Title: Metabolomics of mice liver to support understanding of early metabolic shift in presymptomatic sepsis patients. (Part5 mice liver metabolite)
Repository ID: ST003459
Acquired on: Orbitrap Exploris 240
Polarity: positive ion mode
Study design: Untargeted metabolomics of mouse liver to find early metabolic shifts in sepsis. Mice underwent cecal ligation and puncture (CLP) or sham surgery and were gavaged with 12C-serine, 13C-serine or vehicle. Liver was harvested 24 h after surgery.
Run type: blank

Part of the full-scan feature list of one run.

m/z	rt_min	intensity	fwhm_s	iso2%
81.070	0.05	3.1e4	80	-
71.086	0.06	2.9e4	79	-
257.211	0.07	3.5e4	24	-
201.123	0.08	2.9e4	21	-
269.211	0.08	2.1e4	61	-
216.085	0.09	3.9e4	80	-
243.195	0.09	3.0e4	79	-
142.086	0.09	2.5e4	34	-
172.141	0.09	2.3e4	60	-
155.107	0.10	2.2e4	63	-
476.816	0.11	2.8e4	19	-
297.242	0.11	1.9e4	76	-
262.916	0.13	2.5e4	9	-
281.247	0.13	2.3e4	77	-
182.009	0.13	2.1e4	77	-
271.883	0.14	4.6e4	11	-
394.831	0.14	2.9e4	9	-
420.319	0.14	2.5e4	30	-
289.894	0.14	2.3e4	11	-
161.981	0.14	2.0e4	11	-
136.989	0.15	5.6e4	13	-
481.818	0.15	5.2e4	53	-
499.827	0.15	3.3e4	14	-
401.865	0.15	3.2e4	16	-
95.086	0.15	3.1e4	79	-
101.107	0.15	3.0e4	54	-
314.850	0.15	2.6e4	18	-
111.117	0.15	2.0e4	43	-
403.860	0.16	8.2e4	19	-
149.972	0.16	5.9e4	13	-
485.811	0.16	5.8e4	55	-
181.987	0.16	4.8e4	24	-
87.044	0.16	4.5e4	80	-
100.932	0.16	4.3e4	12	-
115.095	0.16	2.7e4	79	-
328.321	0.16	1.8e4	6	-
191.972	0.17	3.7e5	58	-
81.954	0.17	2.0e5	27	-
88.968	0.17	1.8e5	13	-
164.984	0.17	1.2e5	10	-
118.979	0.17	1.2e5	11	-
131.961	0.17	1.1e5	14	-
98.980	0.17	1.1e5	34	-
308.900	0.17	9.7e4	59	-
173.961	0.17	8.4e4	37	-
278.888	0.17	8.1e4	8	-
148.973	0.17	5.6e4	12	-
145.967	0.17	5.2e4	11	-
122.974	0.17	5.2e4	14	-
144.983	0.17	4.7e4	13	-
296.899	0.17	4.2e4	6	-
422.804	0.17	3.4e4	52	-
190.988	0.17	3.2e4	17	-
146.974	0.17	3.0e4	9	-
111.055	0.17	2.7e4	77	-
151.969	0.17	2.7e4	10	-
280.888	0.17	2.6e4	6	-
364.834	0.17	2.6e4	8	-
163.964	0.17	2.5e4	15	-
127.956	0.17	2.5e4	9	-
376.820	0.17	2.5e4	9	-
81.053	0.17	2.3e4	22	-
86.953	0.17	2.3e4	7	-
200.184	0.17	2.2e4	16	-
323.916	0.17	1.9e4	19	-
200.201	0.17	1.7e4	9	-
104.963	0.19	3.5e5	19	-
264.873	0.19	2.9e5	53	-
130.963	0.19	1.1e5	12	-
97.966	0.19	9.3e4	38	-
159.982	0.19	7.6e4	9	-
103.979	0.19	7.3e4	28	-
281.912	0.19	6.8e4	16	-
246.862	0.19	5.7e4	11	-
99.964	0.19	5.0e4	21	-
145.954	0.19	4.9e4	27	-
133.959	0.19	4.6e4	10	-
205.988	0.19	4.5e4	18	-
177.993	0.19	3.8e4	10	-
102.970	0.19	3.4e4	10	-
151.985	0.19	2.7e4	11	-
158.974	0.19	2.7e4	14	-
275.222	0.19	1.9e4	51	-
290.926	0.19	1.9e4	14	-
96.982	0.20	2.1e5	32	-
149.985	0.20	3.4e4	14	-
111.982	0.20	2.6e4	12	-
116.107	0.20	2.5e4	32	-
163.112	0.20	2.3e4	77	-
253.216	0.20	2.3e4	71	-
129.102	0.20	2.1e4	7	-
173.029	0.21	2.3e5	25	-
294.920	0.21	4.5e4	49	-
192.972	0.21	4.2e4	58	-
75.100	0.21	1.9e4	4	-
122.009	0.22	3.6e4	80	-
167.972	0.22	3.4e4	28	-
300.290	0.22	3.0e4	78	-
158.118	0.22	2.2e4	43	-
141.003	0.22	1.8e4	21	-
485.830	0.23	2.7e4	48	-
134.081	0.23	2.6e4	61	-
133.966	0.23	2.2e4	16	-
386.821	0.23	2.1e4	9	-
495.741	0.23	1.9e4	24	-
213.185	0.23	1.8e4	70	-
417.840	0.25	1.4e5	25	-
131.950	0.25	2.9e4	28	-
185.154	0.25	1.7e4	16	-
158.017	0.26	7.1e4	29	-
415.845	0.26	5.0e4	25	-
446.852	0.26	4.1e4	22	-
171.033	0.26	2.9e4	19	-
172.033	0.26	2.8e4	22	-
157.018	0.27	7.6e4	29	-
227.128	0.27	3.3e4	79	-
175.026	0.27	2.2e4	21	-
195.113	0.27	1.9e4	7	-
174.029	0.27	1.8e4	11	-
158.081	0.27	1.7e4	50	-
121.990	0.28	2.3e4	12	-
104.987	0.28	1.9e4	17	-
284.295	0.28	1.8e4	6	-
430.823	0.29	6.5e4	39	-
328.321	0.29	1.8e4	65	-
85.048	0.29	1.8e4	72	-
419.839	0.29	1.7e4	6	-
240.891	0.29	1.7e4	34	-
448.846	0.30	3.8e4	24	-
97.040	0.30	2.6e4	72	-
98.060	0.30	2.6e4	77	-
256.263	0.30	2.5e4	74	-
132.066	0.30	2.3e4	75	-
434.820	0.30	1.9e4	23	-
399.804	0.32	3.8e4	49	-
267.232	0.32	2.3e4	53	-
110.060	0.32	2.0e4	74	-
419.812	0.32	1.9e4	45	-
258.901	0.33	8.6e4	46	-
677.335	0.33	6.5e4	21	-
160.013	0.33	5.7e4	30	-
104.107	0.33	2.2e4	6	-
115.075	0.33	1.9e4	74	-
271.909	0.35	3.2e4	34	-
435.814	0.36	2.6e4	32	-
398.805	0.38	4.9e4	49	-
450.846	0.38	3.2e4	30	-
204.089	0.38	2.3e4	77	-
429.824	0.39	1.1e5	37	-
660.308	0.39	2.7e4	31	-
416.844	0.39	2.3e4	25	-
256.906	0.39	2.1e4	33	-
143.082	0.39	1.9e4	71	-
400.800	0.40	1.8e5	50	-
112.051	0.41	1.7e4	42	-
102.972	0.43	1.8e4	9	-
402.799	0.45	2.8e4	46	-
439.785	0.45	2.4e4	43	-
142.050	0.45	1.8e4	60	-
401.801	0.46	3.7e4	47	-
481.837	0.49	1.8e4	39	-
418.811	0.50	1.0e5	50	-
445.798	0.50	3.4e4	44	-
480.836	0.52	1.0e5	47	-
464.825	0.52	4.5e4	47	-
420.810	0.53	2.6e4	48	-
170.997	0.55	2.2e4	49	-
295.892	0.56	5.0e4	52	-
461.830	0.57	4.3e4	46	-
521.721	0.57	2.1e4	32	-
265.253	0.57	1.9e4	62	-
172.992	0.58	1.8e5	50	-
482.835	0.58	5.8e4	50	-
505.831	0.59	4.2e4	46	-
279.093	0.59	1.7e4	14	-
460.830	0.63	7.4e4	45	-
463.826	0.63	5.2e4	43	-
479.853	0.63	3.0e4	45	-
416.816	0.63	2.5e4	50	-
466.819	0.64	2.6e4	57	-
136.076	0.64	2.4e4	75	-
100.039	0.64	1.9e4	60	-
267.896	0.65	2.4e4	47	-
123.117	0.65	1.8e4	69	-
277.881	0.67	2.1e4	52	-
118.966	0.68	1.6e5	54	-
257.917	0.68	3.4e4	46	-
462.825	0.69	2.8e5	47	-
104.951	0.69	2.1e4	41	-
124.039	0.70	2.2e4	67	-
162.112	0.72	1.7e4	8	-
179.107	0.72	1.7e4	59	-
85.101	0.73	2.9e4	77	-
172.008	0.73	2.5e4	44	-
171.996	0.73	2.2e4	41	-
472.731	0.74	1.8e4	29	-
463.808	0.78	6.3e4	42	-
176.000	0.78	2.3e4	62	-
408.787	0.78	1.7e4	30	-
263.889	0.79	2.4e5	52	-
484.828	0.79	1.2e5	52	-
318.792	0.79	5.6e4	39	-
481.725	0.79	2.9e4	30	-
260.878	0.79	2.4e4	43	-
125.071	0.79	2.1e4	72	-
582.658	0.79	1.8e4	31	-
252.897	0.80	5.2e4	36	-
381.800	0.80	4.2e4	52	-
306.894	0.80	1.9e4	32	-
464.722	0.83	5.0e4	34	-
184.073	0.83	2.3e4	44	-
262.877	0.84	4.1e4	52	-
281.899	0.85	8.6e4	52	-
470.812	0.85	5.8e4	52	-
154.982	0.85	4.6e4	46	-
314.314	0.85	4.0e4	66	-
488.822	0.85	3.5e4	39	-
478.840	0.85	2.5e4	43	-
483.817	0.85	1.8e4	37	-
467.801	0.86	5.6e4	55	-
389.808	0.86	2.3e4	36	-
280.889	0.86	1.7e4	37	-
466.723	0.89	1.7e4	12	-
271.871	0.89	1.7e4	31	-
336.803	0.91	3.8e4	37	-
203.223	0.93	1.8e5	4	-
363.790	0.93	5.6e4	52	-
180.087	0.93	1.7e4	35	-
152.071	0.94	2.8e4	78	-
261.893	0.95	3.2e4	52	-
465.807	0.95	2.0e4	37	-
176.972	0.97	2.7e5	236	-
352.847	0.99	6.9e4	2	-
251.938	0.99	5.2e4	3	-
441.858	0.99	3.0e4	3	-
124.018	1.00	2.8e5	3	-
121.008	1.00	1.9e5	3	-
110.039	1.00	1.7e5	3	-
152.013	1.00	1.7e5	3	-
224.927	1.00	1.6e5	3	-
139.018	1.00	1.6e5	3	-
149.002	1.00	1.5e5	3	-
96.024	1.00	1.5e5	3	-
111.023	1.00	1.3e5	3	-
106.992	1.00	1.2e5	3	-
252.922	1.00	1.0e5	3	-
125.002	1.00	1.0e5	3	-
223.943	1.00	8.1e4	3	-
97.008	1.00	7.9e4	3	-
78.013	1.00	7.7e4	3	-
138.034	1.00	7.0e4	3	-
78.997	1.00	5.8e4	3	-
459.869	1.00	5.4e4	3	-
265.930	1.00	4.8e4	3	-
125.039	1.00	4.0e4	3	-
183.985	1.00	3.8e4	3	-
148.977	1.01	2.0e5	56	-
248.901	1.01	1.7e5	4	-
130.965	1.01	1.6e5	4	-
102.970	1.01	1.4e5	4	-
116.986	1.01	8.9e4	3	-
230.890	1.01	5.5e4	3	-
266.911	1.01	4.8e4	4	-
225.944	1.01	3.3e4	3	-
166.987	1.01	2.8e4	50	-
272.258	1.01	1.9e4	72	-
227.939	1.01	1.9e4	3	-
138.967	1.02	2.2e5	3	-
137.970	1.02	2.2e5	4	-
76.967	1.02	2.0e5	3	-
266.887	1.02	1.8e5	3	-
121.954	1.02	1.7e5	4	-
136.986	1.02	1.3e5	4	-
75.969	1.02	1.2e5	4	-
139.965	1.02	8.7e4	4	-
265.889	1.02	8.3e4	4	-
267.871	1.02	7.1e4	3	-
284.897	1.02	7.0e4	4	-
92.962	1.02	6.7e4	3	-
92.996	1.02	6.0e4	3	-
138.981	1.02	5.7e4	4	-
93.980	1.02	5.0e4	5	-
77.965	1.02	4.3e4	4	-
283.900	1.02	3.9e4	6	-
91.964	1.02	3.6e4	3	-
250.901	1.02	3.1e4	3	-
94.991	1.02	2.5e4	3	-
284.884	1.02	2.4e4	8	-
95.975	1.02	1.9e4	3	-
264.891	1.02	1.8e4	40	-
74.961	1.02	1.8e4	3	-
465.825	1.02	1.7e4	3	-
266.873	1.03	4.3e4	4	-
267.884	1.03	1.8e4	31	-
318.792	1.05	4.5e4	3	-
224.956	1.07	1.5e5	3	-
115.037	1.08	3.9e5	3	-
90.977	1.08	3.1e5	2	-
189.073	1.08	3.0e5	3	-
158.964	1.08	1.6e5	3	-
236.072	1.08	1.5e5	4	-
168.919	1.08	7.4e4	4	-
255.157	1.08	5.3e4	2	-
129.052	1.08	4.3e4	3	-
306.895	1.08	2.5e4	4	-
335.292	1.08	2.2e4	3	-
160.181	1.08	2.0e4	12	-
185.116	1.08	1.8e4	16	-
314.850	1.10	6.9e4	5	-
107.974	1.11	5.7e4	46	-
133.974	1.11	2.9e4	62	-
87.968	1.12	5.6e4	54	-
117.946	1.12	2.2e4	19	-
144.997	1.15	5.0e4	10	-
144.013	1.15	2.8e4	14	-
79.956	1.16	1.7e5	16	-
96.982	1.16	9.0e4	15	-
235.894	1.16	2.5e4	15	-
70.048	1.16	1.9e4	74	-
115.963	1.17	1.2e5	289	-
90.948	1.17	8.5e4	47	-
463.808	1.17	8.1e4	13	-
431.818	1.17	5.2e4	7	-
422.804	1.17	2.9e4	15	-
279.884	1.17	2.1e4	13	-
160.961	1.17	1.9e4	14	-
265.875	1.17	1.7e4	15	-
462.825	1.18	2.7e5	14	18
460.830	1.18	7.3e4	14	-
482.835	1.18	5.8e4	14	-
481.819	1.18	4.4e4	14	-
479.853	1.18	2.5e4	13	-
485.830	1.18	2.4e4	13	-
81.954	1.20	8.1e4	171	-
175.988	1.20	6.8e4	27	-
445.798	1.20	3.2e4	13	-
389.808	1.20	3.1e4	13	-
258.251	1.20	2.8e4	67	-
488.822	1.20	2.7e4	13	-
478.840	1.20	2.3e4	13	-
401.801	1.20	1.9e4	13	-
130.050	1.21	2.5e4	16	-
130.981	1.21	1.9e4	10	-
135.081	1.22	1.7e5	3	-
150.093	1.22	1.1e5	3	-
253.017	1.22	6.1e4	3	-
107.086	1.22	5.8e4	4	-
70.065	1.22	4.6e4	5	-
152.086	1.22	4.6e4	3	-
118.943	1.23	1.5e5	21	-
272.881	1.23	1.9e4	14	-
293.899	1.23	1.8e4	15	-
135.945	1.23	1.7e4	15	-
281.876	1.24	3.0e4	14	-
164.092	1.26	6.6e4	3	-
363.790	1.26	5.0e4	14	-
181.951	1.26	4.6e4	15	-
505.830	1.26	3.8e4	13	-
178.956	1.26	2.3e4	16	-
306.894	1.26	1.7e4	13	-
136.953	1.27	8.3e4	34	-
280.891	1.27	2.0e4	15	-
130.982	1.27	1.9e4	7	-
104.107	1.28	2.9e4	20	-
131.975	1.28	1.9e4	54	-
418.811	1.29	6.2e4	82	-
178.107	1.29	1.9e4	10	-
175.096	1.29	1.7e4	64	-
464.722	1.31	4.9e4	15	-
399.804	1.31	2.1e4	14	-
118.962	1.31	2.0e4	71	-
246.862	1.32	4.8e4	16	-
398.805	1.32	2.7e4	14	-
297.279	1.32	1.7e4	60	-
470.811	1.33	5.3e4	13	-
485.811	1.33	4.6e4	14	-
336.803	1.33	4.6e4	15	-
481.725	1.33	3.8e4	14	-
461.830	1.33	3.7e4	14	-
164.128	1.33	3.5e4	5	-
330.337	1.33	3.2e4	74	-
439.786	1.33	2.3e4	15	-
466.819	1.33	2.1e4	14	-
465.807	1.33	1.9e4	14	-
483.817	1.33	1.8e4	12	-
318.792	1.34	5.5e4	15	-
381.800	1.34	4.2e4	14	-
167.091	1.34	3.8e4	16	-
180.967	1.34	3.4e4	15	-
309.870	1.34	2.1e4	14	-
158.977	1.34	2.1e4	14	-
129.998	1.34	2.0e4	14	-
420.810	1.34	1.8e4	14	-
267.884	1.34	1.8e4	14	-
115.037	1.37	2.3e5	4	-
72.937	1.37	8.4e4	78	-
73.969	1.38	4.0e5	114	-
322.879	1.38	8.9e4	51	-
159.946	1.38	8.8e4	9	-
68.130	1.39	2.7e5	3	-
